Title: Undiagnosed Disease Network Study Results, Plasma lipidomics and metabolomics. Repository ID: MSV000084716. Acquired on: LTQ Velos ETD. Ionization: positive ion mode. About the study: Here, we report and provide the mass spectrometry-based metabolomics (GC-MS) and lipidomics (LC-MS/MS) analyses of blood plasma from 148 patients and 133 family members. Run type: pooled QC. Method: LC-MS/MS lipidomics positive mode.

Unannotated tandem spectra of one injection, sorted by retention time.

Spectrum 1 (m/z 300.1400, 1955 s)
LARGE (> 25 %): 97.0229, 123.9962, 127.0883, 144.0803, 160.1000, 216.1641, 228.1260, 239.9951, 242.0171, 245.0895, 258.1625, 282.1794, 283.1899
SMALL (≤ 25 %): 169.8410

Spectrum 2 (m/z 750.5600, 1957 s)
LARGE (> 25 %): 451.2148, 617.4460, 663.4829, 665.3630, 687.6602, 689.7191, 690.6429, 692.4315, 715.7031, 731.8987, 732.5947, 733.5879
SMALL (≤ 25 %): 615.1520, 709.2477

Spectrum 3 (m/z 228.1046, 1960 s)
LARGE (> 25 %): 168.0178, 170.0474, 182.0525, 186.0617, 192.1459, 210.0426, 211.1497
SMALL (≤ 25 %): 110.0776, 169.0826, 175.1193, 185.0060, 186.9638, 193.0999, 200.0941

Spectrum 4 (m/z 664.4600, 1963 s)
LARGE (> 25 %): 495.2657, 496.2689, 552.3321, 608.3948
SMALL (≤ 25 %): 377.2552, 393.2523, 395.2639, 439.2018, 440.2078, 551.3278, 607.3908, 629.5345, 647.5459, 664.4614

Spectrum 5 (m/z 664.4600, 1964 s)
LARGE (> 25 %): 608.3328
SMALL (≤ 25 %): 551.2704, 552.3364, 604.3624, 606.7130, 607.5528, 629.4463, 646.5339, 647.4379

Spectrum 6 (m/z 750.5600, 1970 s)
LARGE (> 25 %): 614.0238, 663.4092, 665.1110, 689.6933, 690.6328, 691.5513, 692.4064, 714.7338, 732.3875, 733.5059
SMALL (≤ 25 %): 416.1802, 665.9818, 706.3737, 715.6794

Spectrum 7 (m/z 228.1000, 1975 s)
LARGE (> 25 %): 168.0552, 169.1792, 170.0120, 192.2007, 193.0972, 210.1776, 211.1630
SMALL (≤ 25 %): 101.9711, 112.0043, 138.1210, 182.1849, 184.1255, 186.1803, 186.9463

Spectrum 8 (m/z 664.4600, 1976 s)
LARGE (> 25 %): 496.2691, 552.3322, 608.3950
SMALL (≤ 25 %): 377.2584, 395.2647, 439.2059, 440.2059, 495.2657, 551.3286, 607.3906, 629.5361, 647.5461, 664.4626

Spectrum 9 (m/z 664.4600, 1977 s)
LARGE (> 25 %): 608.3747
SMALL (≤ 25 %): 551.2744, 552.3093, 607.4075, 609.3200, 629.4615, 646.5300, 647.4435, 664.4509

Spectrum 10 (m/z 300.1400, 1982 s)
LARGE (> 25 %): 90.0164, 131.1613, 154.1186, 168.0868, 178.9612, 198.9213, 205.1769, 245.0891, 254.2089, 258.2429, 258.9569, 265.1935, 282.1844, 283.2558

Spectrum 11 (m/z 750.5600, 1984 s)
LARGE (> 25 %): 613.9305, 663.4196, 665.2347, 690.3690, 692.3807, 731.7365, 732.5455, 733.5494
SMALL (≤ 25 %): 558.3576, 615.0923, 662.1241, 666.2286, 691.3948, 715.6353

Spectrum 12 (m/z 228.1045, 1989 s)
LARGE (> 25 %): 169.0873, 170.0751, 182.1304, 186.9276, 192.0537, 193.1604, 210.1525, 211.0944
SMALL (≤ 25 %): 112.0256, 125.1174, 140.1505, 166.2155, 168.1218, 186.0658

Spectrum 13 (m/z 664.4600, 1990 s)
LARGE (> 25 %): 496.2686, 552.3316, 608.3945
SMALL (≤ 25 %): 377.2511, 393.2470, 395.2643, 439.2026, 440.2072, 495.2657, 551.3281, 607.3896, 629.5336, 647.5458, 664.4610

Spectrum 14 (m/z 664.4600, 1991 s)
LARGE (> 25 %): 608.3591
SMALL (≤ 25 %): 551.3588, 552.3021, 607.4341, 629.5120, 646.4794, 647.4510

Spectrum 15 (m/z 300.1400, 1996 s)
LARGE (> 25 %): 245.0341, 282.2083, 283.1857
SMALL (≤ 25 %): 97.1264, 137.1179, 158.9163, 168.1498, 182.2013, 208.0334, 210.1184, 213.1070, 214.9435, 240.0398, 266.2443

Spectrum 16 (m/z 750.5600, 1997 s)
LARGE (> 25 %): 520.3456, 607.4286, 614.0897, 663.4362, 665.4392, 690.1880, 691.3688, 692.4009, 693.3788, 715.5446, 731.6552, 732.5692, 733.5660
SMALL (≤ 25 %): 672.3127

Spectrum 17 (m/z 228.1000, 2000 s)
LARGE (> 25 %): 168.0126, 169.0815, 169.9833, 182.1430, 186.1028, 187.0155, 192.1729, 193.1003, 210.1180, 211.1547
SMALL (≤ 25 %): 97.0406, 127.9665, 140.9156, 200.1516

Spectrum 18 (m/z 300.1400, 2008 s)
LARGE (> 25 %): 97.0591, 111.1142, 114.1092, 122.0291, 125.0274, 181.1857, 212.1351, 240.1742, 245.1479, 258.0518, 273.2374, 282.2360, 283.2603
SMALL (≤ 25 %): 226.2120

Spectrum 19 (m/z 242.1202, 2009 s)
LARGE (> 25 %): 182.0360, 200.1289, 224.1194
SMALL (≤ 25 %): 98.0954, 120.1484, 154.1619, 169.1739, 183.1202, 197.1409, 206.2130, 207.1728, 214.2377, 223.0529, 225.2220

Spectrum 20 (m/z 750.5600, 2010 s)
LARGE (> 25 %): 613.9489, 663.4388, 664.7526, 665.4348, 686.7989, 689.6910, 690.4424, 691.2714, 692.2255, 693.1774, 720.4161, 731.7529, 732.5023, 733.3952

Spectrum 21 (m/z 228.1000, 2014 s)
LARGE (> 25 %): 168.0679, 169.9786, 182.2065, 186.1248, 187.0284, 192.1477, 210.0835, 211.1127
SMALL (≤ 25 %): 139.1213, 154.1271, 156.0852, 166.1524, 193.1817, 200.1885

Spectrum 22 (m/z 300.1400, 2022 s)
LARGE (> 25 %): 221.9756, 240.1947, 244.9699, 282.1811, 283.1583
SMALL (≤ 25 %): 112.9823, 119.0478, 178.0209, 212.1958, 224.2223, 227.2411, 237.0530, 264.2224, 271.1899

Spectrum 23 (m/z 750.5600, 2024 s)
LARGE (> 25 %): 613.9883, 663.4474, 665.4125, 690.7871, 692.2875, 732.6846, 733.5807
SMALL (≤ 25 %): 619.5144, 620.4802, 662.4885, 676.4075, 689.8661, 693.3407, 715.6815

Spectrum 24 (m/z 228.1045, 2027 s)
LARGE (> 25 %): 168.0628, 169.0830, 169.9540, 182.1458, 187.0193, 192.1954, 193.1980, 210.0993, 211.1172
SMALL (≤ 25 %): 100.0581, 170.9771, 182.9755, 186.0470, 212.1915

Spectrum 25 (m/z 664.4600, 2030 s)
LARGE (> 25 %): 496.2687, 552.3320, 608.3947
SMALL (≤ 25 %): 140.9669, 377.2558, 395.2642, 439.2046, 440.2069, 495.2654, 551.3279, 607.3908, 629.5352, 647.5464, 664.4600

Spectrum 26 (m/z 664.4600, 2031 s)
LARGE (> 25 %): 608.3008
SMALL (≤ 25 %): 551.2731, 552.2318, 607.4165, 629.4459, 646.4708, 647.4052

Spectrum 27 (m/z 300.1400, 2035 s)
LARGE (> 25 %): 123.1326, 238.2541, 240.1590, 282.2892, 283.1046
SMALL (≤ 25 %): 154.1141, 168.0865, 169.1875, 170.1428, 223.1894, 232.1941, 241.0534, 259.2393, 265.2172

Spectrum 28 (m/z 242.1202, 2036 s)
LARGE (> 25 %): 182.0408, 199.1548, 200.0951, 224.2144, 225.1691
SMALL (≤ 25 %): 98.0479, 153.1647, 169.0846, 181.0897, 183.0072, 184.2027, 196.0918, 197.7979, 207.2303

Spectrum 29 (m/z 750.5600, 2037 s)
LARGE (> 25 %): 662.5231, 663.4711, 665.1955, 690.4017, 692.2654, 704.5294, 732.2980, 733.4420
SMALL (≤ 25 %): 444.2180, 632.5963, 676.1987, 691.3079, 693.2786, 713.8278

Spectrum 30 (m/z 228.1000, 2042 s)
LARGE (> 25 %): 168.1488, 169.1236, 170.1117, 182.2220, 186.1971, 192.1104, 210.1762, 211.1522
SMALL (≤ 25 %): 84.0842, 152.1045, 184.0954, 187.1231, 198.0348, 224.1624
